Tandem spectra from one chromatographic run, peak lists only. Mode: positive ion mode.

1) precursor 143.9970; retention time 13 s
        m/z (Th)    Rel. Int. [%]
---------------------------------
         84.0809               15
         84.9599              100
         86.0961                4
         86.9907                2
        102.9710               10
        105.0051                2

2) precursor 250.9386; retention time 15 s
        m/z (Th)    Rel. Int. [%]
---------------------------------
         84.0801               10
         84.9604               14
         98.9751               10
        110.0705                6
        129.1035                6
        132.1014              100
        140.9175                9
        158.9281               33
        163.9689               74
        176.9395                7
        181.9793               53
        194.9479                5
        199.9896               26
        218.0030                6

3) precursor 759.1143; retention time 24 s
        m/z (Th)    Rel. Int. [%]
---------------------------------
        121.0645               36
        122.0670                2
        138.0910               16
        176.0649                2
        540.0037                3
        622.0294              100
        623.0314               16
        624.0345                2

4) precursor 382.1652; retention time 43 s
        m/z (Th)    Rel. Int. [%]
---------------------------------
         84.9597               12
        138.0237                4
        156.0334                9
        174.0431               10
        184.0282               80
        185.0309                6
        202.0387              100
        203.0443                8
        220.0496               30
        255.1005                4
        283.0966               17
        284.1002                4
        301.1067                7

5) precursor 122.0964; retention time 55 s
        m/z (Th)    Rel. Int. [%]
---------------------------------
         77.0390               57
         78.0439                3
         79.0545               35
         95.0504               18
        102.0447                3
        103.0539               55
        104.0588                7
        105.0446               23
        105.0699              100
        106.0730               14

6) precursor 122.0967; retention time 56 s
        m/z (Th)    Rel. Int. [%]
---------------------------------
         77.0389               62
         78.0431                4
         79.0545               47
         80.0579                9
         95.0493               23
        103.0307                4
        103.0538               62
        104.0574                4
        105.0454               25
        105.0701              100
        106.0720                7

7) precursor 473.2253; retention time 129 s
        m/z (Th)    Rel. Int. [%]
---------------------------------
        116.0714                8
        195.0767               41
        213.0849                4
        223.0713              100
        224.0716                6
        294.1438               12
        295.1447                4
        322.1388                7

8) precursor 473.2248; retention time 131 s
        m/z (Th)    Rel. Int. [%]
---------------------------------
        116.0723               13
        120.0433                7
        195.0756               87
        213.0878                6
        223.0714              100
        224.0766               23
        232.1453                8
        294.1476               17
        322.1414                8

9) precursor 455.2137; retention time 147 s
        m/z (Th)    Rel. Int. [%]
---------------------------------
        116.0704               12
        161.0731                2
        166.0501                3
        195.0766               68
        196.0800                9
        213.0869                2
        223.0714              100
        224.0742               10
        294.1429                9
        322.1405                5

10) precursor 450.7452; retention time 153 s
        m/z (Th)    Rel. Int. [%]
---------------------------------
        116.0699               15
        120.0456                9
        129.1026                6
        166.0513                7
        195.0763               85
        213.0863                6
        223.0721              100
        294.1510               10
        322.1383                7

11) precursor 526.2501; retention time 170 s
        m/z (Th)    Rel. Int. [%]
---------------------------------
        116.0712               10
        120.0447                4
        177.0662                7
        237.0851               14
        238.0887                5
        266.1125               31
        284.1291                5
        294.1090              100
        295.1125               12
        347.1687                8
        365.1825               36
        366.1814                6
        393.1754                8
        508.2416                6

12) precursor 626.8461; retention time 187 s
        m/z (Th)    Rel. Int. [%]
---------------------------------
         86.0973               16
        129.1035               17
        155.0803               10
        185.1662               25
        203.1050               17
        213.1601               19
        230.1117               24
        283.1722               26
        340.1999               11
        542.0070                9
        613.3274               11
        623.0359               36
        624.0326              100
        625.0420               16

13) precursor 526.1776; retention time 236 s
        m/z (Th)    Rel. Int. [%]
---------------------------------
        369.1726                4
        375.1862                3
        387.1821               11
        388.1844                3
        405.1950                9
        423.2048                6
        467.1425                4
        485.1519               60
        486.1573               14
        487.1532                4
        503.1637              100
        504.1663               26
        505.1640               10
        521.1733                7

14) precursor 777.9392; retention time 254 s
        m/z (Th)    Rel. Int. [%]
---------------------------------
        120.0817                8
        136.0765                6
        187.1082               15
        215.1393              100
        216.1418               10
        242.1505                6
        300.1549                8
        368.1611               20
        453.2498               18
        463.1803                7
        471.2567                7
        481.2431               10
        566.3297               14
        594.3302               19

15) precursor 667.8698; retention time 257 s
        m/z (Th)    Rel. Int. [%]
---------------------------------
         70.0639                7
        169.1355                6
        183.1494               14
        211.1468                6
        214.1173                5
        217.0821                4
        229.1553              100
        230.1578               12
        308.1961                8
        371.1255                4
        388.1509                4
        407.2663                9
        408.2650                5
        622.0266               19

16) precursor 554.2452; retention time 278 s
        m/z (Th)    Rel. Int. [%]
---------------------------------
        148.0046                2
        413.2616                1
        484.2521                1
        500.2116                2
        518.2246                3
        519.2269                1
        520.2732                1
        536.2404               11
        537.2372                3
        538.2314                1
        538.2728                1
        551.3548                1
        554.2457              100

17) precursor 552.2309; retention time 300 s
        m/z (Th)    Rel. Int. [%]
---------------------------------
        393.2066               17
        395.2255               66
        396.2275               22
        411.2216               12
        413.2353               55
        414.2350               23
        415.2366               10
        431.2453               34
        432.2495               15
        493.1945              100
        494.1950               18
        495.1909               12
        511.2027               68
        512.2089               22

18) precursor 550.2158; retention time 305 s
        m/z (Th)    Rel. Int. [%]
---------------------------------
        411.2199               24
        429.2328               27
        430.2290                6
        447.2426               82
        448.2451               18
        465.2515                5
        509.1891               42
        510.1942               12
        511.1935                4
        527.1990              100
        528.1984               27
        529.2036                7
        545.2082               29
        546.2117               12

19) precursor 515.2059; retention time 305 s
        m/z (Th)    Rel. Int. [%]
---------------------------------
        142.9383               40
        144.9370                4
        293.1936                4
        395.2576              100
        396.2613               27
        435.2461               17
        515.2067                6

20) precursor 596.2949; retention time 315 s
        m/z (Th)    Rel. Int. [%]
---------------------------------
        578.2845                7
        594.2764               51
        596.2906              100

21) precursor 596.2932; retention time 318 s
        m/z (Th)    Rel. Int. [%]
---------------------------------
        180.1032                4
        183.0379                2
        204.0908                2
        560.2739                2
        578.2896                9
        579.2853                4
        594.2776                4
        596.2925              100

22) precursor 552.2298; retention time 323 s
        m/z (Th)    Rel. Int. [%]
---------------------------------
        395.2257               68
        396.2322               19
        413.2384              100
        414.2398               32
        431.2487               44
        432.2540               10
        493.1939               82
        494.1943               26
        495.2016               10
        511.2051               98
        512.2070               43
        529.2147               88
        530.2187               18
        547.2270               19

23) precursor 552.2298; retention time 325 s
        m/z (Th)    Rel. Int. [%]
---------------------------------
        357.2763               11
        395.2272               67
        396.2315               15
        413.2376               79
        414.2383               18
        431.2490               39
        493.1951               71
        494.1941               19
        511.2031              100
        512.2075               31
        529.2137               67
        530.2161               19
        531.2090               10
        547.2311               18

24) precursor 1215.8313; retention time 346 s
        m/z (Th)    Rel. Int. [%]
---------------------------------
        437.2701                2
        820.5172                2
        821.5242               35
        822.5263               16
        823.5384              100
        824.5430               46
        825.5450               13
        826.5516                3
       1215.8295                2

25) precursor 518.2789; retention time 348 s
        m/z (Th)    Rel. Int. [%]
---------------------------------
        411.2233               22
        412.2246                5
        413.2536                7
        429.2314               99
        430.2362               18
        431.2402               15
        447.2414               97
        448.2457               31
        449.2513               14
        451.2359                4
        465.2525              100
        466.2552               32
        467.2579                9
        483.2672                6

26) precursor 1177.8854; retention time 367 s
        m/z (Th)    Rel. Int. [%]
---------------------------------
        339.2688                8
        357.2796              100
        358.2828               33
        359.2859                4
        375.2897               24
        376.2931                6
        393.3001                3
        767.5821                4
        785.5925               20
        786.5962               11
        787.5999                3

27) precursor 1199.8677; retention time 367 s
        m/z (Th)    Rel. Int. [%]
---------------------------------
        415.2826              100
        416.2862               26
        417.2892                4
        433.2932               13
        434.2968                3
        807.5743               19
        808.5777               10
        809.5806                3

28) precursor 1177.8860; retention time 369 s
        m/z (Th)    Rel. Int. [%]
---------------------------------
        339.2688                6
        357.2796              100
        358.2827               26
        359.2862                4
        375.2899               17
        376.2935                4
        767.5826                2
        785.5925               11
        786.5961                6

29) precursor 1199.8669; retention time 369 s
        m/z (Th)    Rel. Int. [%]
---------------------------------
        413.2667               24
        414.2702                7
        415.2826              100
        416.2857               25
        417.2896                4
        433.2929               13
        434.2965                3
        807.5742               17
        808.5778                8
        809.5801                2

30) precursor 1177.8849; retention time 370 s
        m/z (Th)    Rel. Int. [%]
---------------------------------
        189.1637                3
        339.2683                5
        355.2670                3
        357.2793              100
        358.2845               24
        359.2811                5
        373.2740                6
        375.2894               17
        785.5871               10
        786.6049                5

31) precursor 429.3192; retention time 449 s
        m/z (Th)    Rel. Int. [%]
---------------------------------
        165.0923               12
        311.2963               83
        312.3051                7
        429.3192              100

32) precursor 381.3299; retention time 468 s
        m/z (Th)    Rel. Int. [%]
---------------------------------
         95.0085                5
        111.0373                7
        113.0158                5
        127.0293                7
        129.0494               21
        145.0437               27
        303.1857                5
        347.2892                8
        363.3182               20
        364.3243                9
        365.2990                9
        381.3271              100

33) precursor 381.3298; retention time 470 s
        m/z (Th)    Rel. Int. [%]
---------------------------------
         95.0078                6
        111.0374               18
        113.0318                6
        127.0319               10
        129.0480               41
        145.0425               16
        363.3188               18
        364.3223               11
        365.2898                5
        381.3271              100

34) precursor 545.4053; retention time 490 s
        m/z (Th)    Rel. Int. [%]
---------------------------------
        545.4019              100

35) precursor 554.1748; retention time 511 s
        m/z (Th)    Rel. Int. [%]
---------------------------------
        199.1324               33
        223.0628              100
        224.0643               22
        225.0436               36
        281.0503               29
        285.0067               48
        299.0631               55
        311.2975               23
        355.0691               99
        356.0705               36
        357.0720               22
        550.6330               40
        551.6319               85
        552.6372               25

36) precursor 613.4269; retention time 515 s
        m/z (Th)    Rel. Int. [%]
---------------------------------
        283.2661               21
        610.5773                5
        613.4289              100

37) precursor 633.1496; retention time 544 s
        m/z (Th)    Rel. Int. [%]
---------------------------------
        223.0619                4
        224.0649                2
        225.0580                2
        287.0117                1
        299.0645                2
        300.0624                2
        301.0583                3
        355.0715                3
        356.0688                3
        357.0667               10
        358.0651                3
        359.0331                2
        361.0261                2
        633.1492              100

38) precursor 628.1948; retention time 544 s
        m/z (Th)    Rel. Int. [%]
---------------------------------
        167.0549               10
        223.0640               51
        225.0429               20
        266.9982               15
        281.0512               19
        285.0102               28
        299.0603               34
        300.0629               15
        341.0213               11
        355.0703              100
        356.0711               34
        357.0683               17
        359.0275               12
        371.1014               21

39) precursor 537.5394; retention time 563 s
        m/z (Th)    Rel. Int. [%]
---------------------------------
         80.9490                6
        184.8867               11
        242.8470                5
        281.2955               16
        282.2805              100
        283.2831               14
        299.3031               16

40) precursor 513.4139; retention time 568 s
        m/z (Th)    Rel. Int. [%]
---------------------------------
        283.2664                5
        284.8146                6
        511.4037                6
        513.4122              100

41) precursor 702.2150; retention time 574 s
        m/z (Th)    Rel. Int. [%]
---------------------------------
        223.0646               57
        225.0429               18
        281.0525               25
        285.0108               32
        297.0799               20
        299.0609               41
        300.0596               17
        341.0175               30
        355.0699              100
        356.0690               44
        357.0656               21
        359.0289               37
        371.1010               37
        429.0915               27

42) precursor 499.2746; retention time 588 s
        m/z (Th)    Rel. Int. [%]
---------------------------------
        284.8176                6
        369.2642                7
        497.2727                5
        497.3814                8
        499.2738              100

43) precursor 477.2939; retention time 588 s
        m/z (Th)    Rel. Int. [%]
---------------------------------
         80.9486                8
         82.9460                5
        133.1015                5
        147.1171               10
        253.0417              100
        254.0444               16
        271.0517                6
        309.1042               57
        310.1050               20
        311.1117                5
        327.1141                4
        365.1713               25
        366.1732               14
        461.2640               11

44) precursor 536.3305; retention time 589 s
        m/z (Th)    Rel. Int. [%]
---------------------------------
        253.0431               46
        254.0425                6
        281.2953               10
        282.2792               93
        283.2823               19
        299.3036               20
        309.1052               77
        310.1088               10
        365.1668              100
        366.1710               19
        381.8012                6
        421.2280               17
        497.2802                7
        499.2773               30

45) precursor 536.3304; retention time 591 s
        m/z (Th)    Rel. Int. [%]
---------------------------------
        253.0424               16
        281.2954               16
        282.2809              100
        283.2796               16
        299.3057               17
        309.1070               19
        310.1102                6
        318.7930               10
        355.0676               11
        363.7861               12
        365.1680               30
        366.1721                6
        421.2327                6
        499.2721               10

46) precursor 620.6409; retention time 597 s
        m/z (Th)    Rel. Int. [%]
---------------------------------
        289.9439                5
        331.9525                8
        351.9587                6
        393.9691               22
        413.9762               11
        415.9726               12
        455.9874               19
        457.9831                8
        475.9942               22
        477.9884               39
        540.0063              100
        541.0090               12
        558.0164               34
        559.0224                6

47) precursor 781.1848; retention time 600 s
        m/z (Th)    Rel. Int. [%]
---------------------------------
        223.0636                4
        283.0486                2
        285.0116                3
        299.0612                6
        301.0645                3
        355.0707                9
        356.0691                8
        357.0709               10
        358.0678                4
        359.0287                3
        373.0998                3
        430.0859                3
        431.0887                2
        781.1870              100

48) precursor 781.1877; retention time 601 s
        m/z (Th)    Rel. Int. [%]
---------------------------------
        223.0641                4
        281.0522                4
        285.0068                4
        299.0656                5
        301.0594                4
        355.0715                9
        356.0716               11
        357.0701               10
        358.0678                4
        359.0294                4
        361.0275                3
        373.0995                3
        431.0917                4
        781.1879              100

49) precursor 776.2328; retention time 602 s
        m/z (Th)    Rel. Int. [%]
---------------------------------
        223.0636               27
        281.0518               22
        285.0120               15
        299.0627               22
        300.0614               15
        341.0199               17
        355.0713              100
        356.0712               39
        357.0685               23
        359.0295               20
        360.0290               11
        371.1043               27
        429.0866               19
        430.0872               11

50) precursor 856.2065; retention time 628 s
        m/z (Th)    Rel. Int. [%]
---------------------------------
        190.8984                9
        223.0659               18
        281.0538                9
        285.0103               10
        299.0609               11
        300.0612               14
        301.0586               12
        355.0705               39
        356.0672               22
        357.0679               29
        358.0659               16
        371.1021               13
        373.0991               14
        856.2061              100

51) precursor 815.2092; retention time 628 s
        m/z (Th)    Rel. Int. [%]
---------------------------------
        149.0442               30
        221.0852               30
        225.0413               17
        239.0947               50
        281.0491               44
        285.0104               25
        299.0613               52
        300.0587               18
        341.0179               14
        355.0693              100
        356.0711               43
        357.0689               26
        359.0272               22
        415.0359               28

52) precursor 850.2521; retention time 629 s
        m/z (Th)    Rel. Int. [%]
---------------------------------
        223.0633               28
        266.9992               11
        281.0501               16
        285.0092               24
        299.0622               38
        341.0204               18
        355.0701              100
        356.0708               38
        357.0684               27
        359.0274               31
        371.1026               35
        372.1009               18
        429.0884               27
        445.1142               10

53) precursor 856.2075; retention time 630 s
        m/z (Th)    Rel. Int. [%]
---------------------------------
        147.0679                8
        190.9013               20
        267.0002                8
        285.0122               13
        355.0692               30
        356.0686               23
        357.0673               27
        358.0704               23
        359.0730                7
        360.0328                9
        361.0226                7
        373.1038               11
        430.0907                8
        856.2061              100

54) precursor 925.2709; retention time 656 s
        m/z (Th)    Rel. Int. [%]
---------------------------------
        223.0639               22
        281.0485               12
        285.0114               13
        299.0613               34
        341.0190               20
        355.0692              100
        356.0698               34
        357.0686               21
        359.0278               23
        371.1023               49
        372.1039               16
        429.0864               40
        445.1190               19
        922.0036               30

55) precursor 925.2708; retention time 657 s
        m/z (Th)    Rel. Int. [%]
---------------------------------
        223.0633               20
        281.0496               15
        285.0086               15
        299.0638               26
        341.0208               15
        355.0699              100
        356.0699               33
        357.0676               23
        359.0290               34
        371.1006               47
        372.1019               14
        429.0883               32
        445.1174               17
        922.0109               18

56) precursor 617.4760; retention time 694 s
        m/z (Th)    Rel. Int. [%]
---------------------------------
        413.9861                2
        475.9994                3
        477.9941                4
        540.0102               11
        558.0262                4
        559.5170              100
        560.5211               41
        561.5225                8
        615.5826               12

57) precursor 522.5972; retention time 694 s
        m/z (Th)    Rel. Int. [%]
---------------------------------
        521.3051                5
        522.5963              100

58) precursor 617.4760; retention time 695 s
        m/z (Th)    Rel. Int. [%]
---------------------------------
        477.9783                2
        540.0089                8
        558.0164                3
        559.5174              100
        560.5203               37
        561.5251                7
        615.5793                8

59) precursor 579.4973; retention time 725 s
        m/z (Th)    Rel. Int. [%]
---------------------------------
         80.9491                5
         90.9750                5
        107.9695                6
        158.9658                6
        216.9204               11
        576.4174                6
        579.4963              100

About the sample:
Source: Acinonyx jubatus
Instrument: maXis
Preparation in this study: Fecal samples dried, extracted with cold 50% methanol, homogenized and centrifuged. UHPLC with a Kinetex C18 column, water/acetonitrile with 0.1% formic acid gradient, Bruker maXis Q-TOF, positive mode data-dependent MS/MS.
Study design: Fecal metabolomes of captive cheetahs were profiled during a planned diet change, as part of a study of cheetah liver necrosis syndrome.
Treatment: diet transition phase 2
Method: C18 UHPLC, maXis Q-TOF, positive mode
Extract: 50% methanol
Material: feces
Title: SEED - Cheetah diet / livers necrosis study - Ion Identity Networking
